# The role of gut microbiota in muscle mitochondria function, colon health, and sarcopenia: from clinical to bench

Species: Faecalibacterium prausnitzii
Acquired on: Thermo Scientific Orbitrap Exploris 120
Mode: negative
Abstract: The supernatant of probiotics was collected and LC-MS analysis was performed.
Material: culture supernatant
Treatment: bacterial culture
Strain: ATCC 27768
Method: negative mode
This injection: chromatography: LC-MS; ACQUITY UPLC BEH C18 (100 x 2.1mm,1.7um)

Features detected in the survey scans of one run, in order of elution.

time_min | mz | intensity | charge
0.46 | 266.1 | 3.5e5 | -
0.46 | 117.0 | 3.0e5 | -
0.46 | 106.0 | 2.2e5 | -
0.47 | 254.1 | 2.8e6 | -
0.47 | 165.0 | 1.7e6 | -
0.47 | 238.1 | 1.7e6 | -
0.47 | 202.1 | 1.4e6 | -
0.47 | 541.2 | 1.4e6 | -
0.47 | 268.1 | 1.3e6 | -
0.47 | 220.1 | 1.1e6 | -
0.47 | 417.3 | 1.0e6 | -
0.47 | 245.1 | 9.8e5 | -
0.47 | 333.1 | 8.9e5 | -
0.47 | 336.1 | 8.5e5 | -
0.47 | 542.2 | 8.0e5 | -
0.47 | 273.1 | 7.9e5 | -
0.47 | 135.0 | 7.3e5 | -
0.47 | 337.2 | 6.5e5 | -
0.47 | 421.2 | 5.9e5 | -
0.48 | 382.1 | 2.5e6 | -
0.48 | 129.1 | 2.5e6 | -
0.48 | 302.1 | 1.6e6 | -
0.48 | 236.1 | 1.0e6 | -
0.48 | 239.1 | 8.8e5 | -
0.48 | 324.1 | 8.1e5 | -
0.48 | 131.0 | 4.1e5 | -
0.48 | 84.0 | 3.1e5 | -
0.49 | 225.1 | 2.9e6 | -
0.49 | 271.2 | 2.4e6 | -
0.49 | 166.1 | 1.2e6 | -
0.49 | 100.0 | 3.2e5 | -
0.49 | 280.1 | 2.7e5 | -
0.50 | 164.0 | 1.1e6 | -
0.50 | 123.0 | 9.2e5 | -
0.50 | 375.1 | 2.3e5 | -
0.51 | 341.1 | 2.1e6 | -
0.51 | 608.3 | 1.7e6 | -
0.51 | 428.1 | 1.4e6 | 1
0.51 | 430.1 | 1.3e6 | -
0.51 | 340.1 | 3.9e5 | -
